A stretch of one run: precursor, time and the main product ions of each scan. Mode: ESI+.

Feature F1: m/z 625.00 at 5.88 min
# m/z	Intensität
228.1750	100.00
221.0749	79.39
240.1751	67.58
177.0493	49.68
199.1362	44.26
519.2767	42.09
222.1277	34.01
209.1178	33.47
507.3127	29.35
345.1785	26.86
389.2502	26.03
244.2064	25.61
150.0372	23.79
210.1265	21.46
201.0477	20.92
589.4084	20.15
403.2281	19.30
213.1525	18.80

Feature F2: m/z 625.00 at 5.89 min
# m/z	Intensität
240.1754	100.00
228.1754	83.54
222.1288	54.74
519.2789	51.76
221.0754	42.16
389.2501	42.04
199.1367	40.38
507.3143	36.30
345.1797	33.06
177.0508	31.08
244.2068	29.37
589.4102	25.88
210.1278	25.24
279.0949	24.68
201.0478	24.46
403.2290	23.79
151.0636	23.11
246.1314	22.42

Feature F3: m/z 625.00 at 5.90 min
# m/z	Intensität
240.1751	100.00
389.2507	51.90
519.2788	50.98
228.1750	50.63
222.1284	49.58
507.3136	42.04
288.1958	41.80
246.1321	34.03
244.2059	32.54
279.0943	28.64
201.0475	27.66
345.1785	26.86
359.2036	25.71
403.2271	25.12
84.9604	24.79
464.2588	24.45
151.0634	24.21
199.1373	24.12

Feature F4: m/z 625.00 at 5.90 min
# m/z	Intensität
240.1750	100.00
288.1966	90.87
389.2505	81.93
464.2603	48.90
507.3138	48.14
519.2780	46.51
222.1278	44.63
279.0940	37.06
246.1317	36.79
244.2061	35.79
201.0477	35.47
313.1631	33.54
84.9601	33.23
151.0636	33.20
359.2037	32.93
228.1743	32.67
152.0672	28.10
477.2671	27.69

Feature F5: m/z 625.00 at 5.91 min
# m/z	Intensität
288.1965	100.00
389.2517	75.24
240.1752	66.21
464.2589	48.61
507.3132	40.43
519.2792	34.25
244.2069	31.71
359.2044	29.13
279.0941	28.44
151.0637	27.49
201.0485	26.78
313.1639	26.44
238.1604	26.25
84.9601	25.51
152.0669	23.85
246.1327	23.63
403.2310	22.58
222.1282	22.28

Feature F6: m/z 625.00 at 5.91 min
# m/z	Intensität
288.1967	100.00
389.2504	79.79
240.1748	62.55
464.2586	48.05
507.3134	38.75
359.2041	33.96
151.0626	32.37
244.2056	29.69
279.0951	29.13
238.1589	27.47
201.0481	27.39
519.2787	25.00
491.2643	24.79
477.2646	24.26
152.0680	23.75
84.9600	23.45
403.2276	22.28
313.1641	21.77

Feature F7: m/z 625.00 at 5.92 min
# m/z	Intensität
389.2509	100.00
288.1965	75.54
240.1752	73.88
359.2048	44.21
464.2594	42.72
507.3126	42.07
151.0624	40.06
244.2064	37.30
238.1589	32.84
201.0482	32.62
152.0672	31.52
519.2782	29.98
84.9598	29.27
491.2619	28.66
279.0947	27.03
252.1753	26.27
256.2060	25.78
454.2433	25.61

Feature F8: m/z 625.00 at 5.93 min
# m/z	Intensität
389.2507	100.00
240.1748	62.74
359.2045	38.82
370.2008	38.43
151.0627	33.42
244.2057	33.28
507.3133	31.59
288.1957	31.25
519.2792	30.71
557.1629	28.78
238.1591	27.49
152.0667	27.17
279.0937	27.12
369.1520	26.22
252.1748	24.65
491.2650	24.43
84.9601	23.85
201.0469	23.46

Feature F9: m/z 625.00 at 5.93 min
# m/z	Intensität
389.2508	100.00
370.2016	52.88
240.1754	50.68
557.1630	33.30
359.2038	30.57
519.2789	29.83
507.3127	27.15
369.1534	27.10
151.0631	26.66
244.2063	25.61
152.0679	25.56
279.0955	24.63
252.1749	24.28
238.1599	22.94
371.1966	22.80
403.2291	22.14
201.0478	21.34
105.0340	18.63

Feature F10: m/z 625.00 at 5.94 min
# m/z	Intensität
389.2516	100.00
370.2013	46.34
557.1625	40.77
240.1748	38.53
519.2791	30.64
507.3125	26.83
359.2037	26.73
151.0627	26.66
244.2064	26.29
371.1920	23.23
403.2286	22.86
369.1534	22.84
252.1756	21.98
152.0674	21.88
201.0476	21.14
254.1922	20.67
279.0946	20.54
390.2537	18.98

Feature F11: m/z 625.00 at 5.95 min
# m/z	Intensität
389.2512	100.00
557.1638	54.39
240.1752	30.15
519.2783	28.78
370.2019	27.47
244.2068	24.90
254.1911	24.89
359.2041	24.80
151.0628	24.66
507.3127	23.85
403.2279	23.63
252.1752	22.02
152.0674	20.73
279.0951	19.86
84.9599	18.04
256.2066	17.85
201.0475	16.99
390.2534	16.97

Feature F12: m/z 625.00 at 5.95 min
# m/z	Intensität
389.2509	100.00
557.1630	57.57
519.2792	26.03
240.1750	25.76
254.1909	23.97
244.2061	22.08
507.3134	21.67
151.0633	21.47
403.2287	21.36
390.2546	19.54
359.2032	19.43
371.1864	18.77
152.0679	16.39
256.2061	16.20
252.1749	15.60
279.0936	15.37
84.9600	14.61
201.0479	14.50

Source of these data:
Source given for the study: cover crops
Method: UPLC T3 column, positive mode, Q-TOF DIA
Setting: hydroponic
Material: root exudate
Project: CoverCrop RootExudates LCMS/MS DIA
